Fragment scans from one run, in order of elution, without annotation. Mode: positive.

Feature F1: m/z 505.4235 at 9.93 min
104.9892 85
133.0662 69
178.1591 72
191.1792 72
213.2037 50
218.0349 60
252.8737 53
276.1389 75
277.1710 82
296.0884 53
323.0428 82
368.9814 69
369.1796 72
428.2228 75
502.3595 66
502.9249 57
503.2232 85
503.2861 346
503.3275 126
503.4130 60
505.4233 999

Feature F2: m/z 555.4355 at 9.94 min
82.0724 23
90.9790 35
168.1248 23
209.1304 22
216.9252 32
237.2747 22
254.9834 22
267.1074 27
273.1772 172
274.1816 42
297.3288 24
300.3505 31
309.1873 42
319.1411 22
320.9635 24
322.9674 29
327.2263 279
328.2219 92
329.1528 25
353.7983 23
359.6670 31
375.2968 22
391.0319 35
446.9863 27
457.8705 22
516.4529 25
535.0244 33
545.3492 39
550.6241 29
551.6371 37
552.4362 28
552.6322 162
553.3461 96
553.4252 52
553.6480 39
555.4344 999

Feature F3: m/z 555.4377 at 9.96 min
161.1857 11
216.9237 19
218.9098 9
251.1693 16
273.1781 166
274.1794 36
278.2870 24
299.1462 13
299.1971 14
306.0971 10
327.2281 266
328.2235 52
329.2239 9
338.9627 12
357.2636 9
375.0224 10
385.2165 11
389.9129 12
422.8642 9
422.9718 12
423.0072 10
440.9512 9
490.9691 11
531.0004 9
536.1553 11
551.6345 33
552.6357 78
553.3454 40
553.4158 12
553.4611 19
553.5065 13
553.6366 25
553.7340 12
553.8118 11
555.4352 999

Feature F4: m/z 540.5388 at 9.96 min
101.9887 79
110.0981 79
120.1077 85
135.0047 94
137.1344 94
179.1006 91
200.9554 134
203.0489 79
228.2236 76
256.2628 158
257.2759 64
260.8164 100
264.2683 387
267.2359 67
267.2815 67
267.3191 97
284.2906 478
285.2963 158
302.2753 88
302.3215 116
334.1238 100
371.9004 97
478.8204 79
484.4383 73
499.2061 85
502.4824 107
504.5085 231
505.8544 137
520.5158 116
521.5010 82
522.4142 70
522.5188 502
523.5288 228
537.5386 70
538.5377 119
540.5350 999

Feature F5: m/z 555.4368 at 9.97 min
91.0400 13
117.0255 14
148.0100 15
258.1479 13
264.2682 13
273.1793 396
274.1843 58
299.1882 21
300.3533 16
327.2262 643
328.2313 132
329.2340 37
340.1761 13
368.2511 17
552.6358 48
553.2792 16
553.3422 32
553.5090 14
553.6404 13
555.4347 999

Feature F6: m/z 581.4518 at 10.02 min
95.0848 32
201.1021 29
207.1714 34
209.2243 48
226.1196 60
236.2412 45
252.2948 63
264.2761 54
265.1269 28
275.1866 44
289.8818 32
298.0492 29
299.1981 472
300.1987 74
301.2063 48
302.2119 39
327.2272 310
328.2295 38
439.3942 35
443.0009 28
491.2882 29
519.0076 36
520.0051 31
525.2938 32
561.0458 31
567.0799 39
572.9272 28
578.4697 31
578.6603 92
579.5087 35
579.5424 39
579.6379 48
579.6844 48
579.7877 36
579.8849 35
581.4500 999

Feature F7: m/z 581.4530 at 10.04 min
87.0407 44
93.0666 39
123.1189 53
144.0822 46
145.0061 51
158.9661 37
248.2460 46
263.9254 28
264.2808 39
293.1596 44
299.1600 37
299.1986 412
300.1961 35
302.2414 37
303.2287 115
327.2306 227
328.2345 39
357.1782 35
381.9539 35
514.3834 62
516.0402 34
520.9282 37
535.3791 37
540.9503 55
546.5226 51
562.5435 39
577.0327 41
577.5241 39
578.4838 39
578.6130 32
578.6611 106
579.4831 50
579.5400 57
579.6539 32
581.4509 999

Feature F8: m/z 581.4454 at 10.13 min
151.1496 35
179.1012 37
181.0822 40
190.8994 49
237.1168 35
241.0440 33
243.9133 35
245.2217 33
263.9598 51
280.9960 44
294.1013 35
301.2120 158
302.2116 142
325.2105 785
326.2180 137
326.3237 40
327.2275 75
344.8489 58
362.9487 67
379.0368 39
445.0615 54
446.8649 37
447.0195 65
447.9103 102
468.0385 49
490.9613 35
491.2332 65
512.9978 67
514.3987 68
515.0150 63
517.2889 33
561.3199 60
578.3406 33
578.6555 130
579.3527 58
581.4498 999

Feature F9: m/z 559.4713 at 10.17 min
95.0849 31
101.0944 28
109.0941 25
119.0833 30
143.1079 29
163.1475 26
178.1589 25
179.1373 28
181.1561 38
197.1466 25
226.9423 81
245.2318 104
263.2318 59
279.1916 25
283.2518 26
303.2299 43
316.2769 31
319.0407 23
330.3288 25
331.1713 26
331.2635 26
337.1100 23
339.1355 26
416.3877 33
441.9506 24
475.2592 26
486.4513 25
492.8687 28
515.3127 23
518.2755 34
540.4744 78
544.2171 26
556.4614 75
557.4025 26
557.4487 133
559.4684 999

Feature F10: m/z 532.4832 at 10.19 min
90.9760 471
158.9634 285
191.0279 257
195.9639 257
224.0437 271
226.8935 642
226.9537 485
250.2568 414
276.2233 827
282.2894 385
294.2201 328
294.8882 242
304.2736 300
333.3026 770
361.2990 314
365.1769 428
383.0182 342
390.3804 756
400.3185 285
415.0258 328
469.2638 285
486.2894 314
486.4563 285
487.1634 328
487.4684 357
495.0097 371
514.4560 999
515.4628 556
515.5234 300
516.4774 242
524.9728 242
528.4689 285
530.3511 300
530.4986 300

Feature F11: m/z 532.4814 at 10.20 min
90.9768 125
151.1183 79
156.9845 93
158.9677 419
160.9849 99
164.1429 82
216.9231 67
219.0963 55
226.9193 96
226.9503 999
227.9077 73
227.9525 52
243.9066 64
249.2209 64
269.0326 52
326.0110 87
331.0896 90
362.9195 52
376.2850 58
379.8065 64
390.3680 108
394.9707 50
416.9242 102
442.8268 52
463.9879 61
465.1236 87
492.9500 58
514.3634 93
514.4144 61
514.4647 213
527.3477 52
529.2168 73
529.4627 84
529.5015 61
530.3506 87
530.8558 82

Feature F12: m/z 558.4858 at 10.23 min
153.0496 69
156.9887 79
161.1350 109
167.0168 82
174.0797 76
203.1183 73
222.1383 96
226.9350 69
227.9579 89
242.2470 82
242.2860 96
275.2343 86
280.2709 89
281.2560 79
303.2408 82
320.9554 79
322.9668 82
327.2196 79
353.1742 79
379.4172 73
387.9385 96
390.9914 73
409.2910 69
458.2958 89
465.7949 82
494.9977 69
509.9893 79
521.0571 112
540.4725 135
543.4801 86
555.3234 82
555.4312 96
555.4750 178
556.4375 191
556.4671 257
558.4941 999

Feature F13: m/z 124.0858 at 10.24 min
83.0595 11
121.9651 10
122.0927 7
124.0867 999

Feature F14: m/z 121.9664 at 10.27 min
82.0648 41
121.9651 999

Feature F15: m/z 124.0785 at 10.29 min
83.0608 658
83.0708 999
84.0573 840
96.9010 477
108.0650 568
116.9651 590

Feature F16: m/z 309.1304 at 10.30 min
100.1044 86
125.0194 51
156.0791 51
159.2083 54
162.1444 54
169.0505 128
174.9383 105
193.0842 99
223.0919 77
228.1302 89
266.2867 89
307.1180 112
307.1545 112
307.1833 124
309.1309 999

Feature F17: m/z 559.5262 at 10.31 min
189.9629 714
264.2710 642
273.1761 856
320.9777 606
329.2453 892
331.9138 642
352.8770 892
432.9239 856
444.2728 928
515.2999 606
529.3495 820
556.2772 892
556.5087 999
556.9603 571

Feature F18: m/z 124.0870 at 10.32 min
83.0611 12
124.0863 999

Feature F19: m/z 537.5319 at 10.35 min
99.0457 66
133.9806 82
236.2391 71
248.1876 53
255.0028 82
263.2587 58
264.2690 111
265.2695 53
270.8266 74
281.2932 169
282.2800 999
283.2362 55
283.2786 142
284.2855 55
297.0847 55
299.2977 90
336.3210 45
354.7722 50
402.3860 66
477.2824 55
491.9954 61
502.4902 45
519.5531 42
535.2765 58
537.5349 517

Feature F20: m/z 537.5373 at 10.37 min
184.0897 22
192.0752 27
221.0712 24
264.2486 24
268.2959 30
276.8463 22
280.3008 36
281.2953 159
282.2794 999
283.2833 158
284.2830 48
285.3453 24
291.1671 24
299.3041 320
300.3108 31
301.3139 32
311.2728 34
333.1967 23
341.3186 31
417.2180 22
439.3801 22
456.2415 31
479.3936 26
494.2641 43
519.4400 23
519.5385 38
522.5450 28
534.3749 26
535.2556 23
537.5316 866

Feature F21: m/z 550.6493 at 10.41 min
109.0768 169
115.9649 123
133.0849 162
180.0929 143
213.1445 123
236.2339 130
237.2292 130
264.2715 999
264.3288 143
265.2742 266
270.2784 130
282.2776 311
283.2550 272
285.3061 201
298.3467 740
299.3456 266
300.3472 123
301.2972 130
317.0796 175
337.2511 272
536.5428 227
547.4747 272
548.2875 123
548.3499 136
548.5018 389
548.5411 162

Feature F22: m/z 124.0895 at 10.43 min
82.0619 11
83.0605 13
107.0644 23
121.9684 11
124.0864 999

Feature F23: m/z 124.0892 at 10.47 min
121.9677 7
124.0869 999

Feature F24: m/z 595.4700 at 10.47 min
90.9765 62
158.9581 187
210.0577 125
226.9523 243
252.2689 65
264.2707 224
268.9934 65
313.1856 53
313.2106 62
325.2239 96
326.2165 56
327.2225 237
328.2272 84
341.2716 65
342.2562 72
342.3696 87
351.1685 53
362.9142 81
368.9429 93
386.2399 78
389.2428 72
525.2614 149
529.4194 87
530.3784 53
533.4555 59
535.4187 100
574.5164 96
574.5595 196
575.5596 202
577.5643 72
580.9805 78
591.0707 59
592.4889 128
593.0549 65
593.2797 103
595.4680 999

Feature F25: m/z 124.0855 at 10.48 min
83.0605 50
116.9685 9
124.0863 999

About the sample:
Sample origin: Homo sapiens
Acquired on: impact
Preparation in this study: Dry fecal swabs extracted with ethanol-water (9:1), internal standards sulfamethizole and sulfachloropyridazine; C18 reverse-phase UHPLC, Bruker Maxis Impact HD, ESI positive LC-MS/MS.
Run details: extract: ethanol-water (9:1); time: day 6; material: feces; method: C18 reverse phase, ESI positive, Maxis Impact HD; clinical group: healthy
Data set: Malawi Legume Study
Keywords: Stool, metabolomics
Accession: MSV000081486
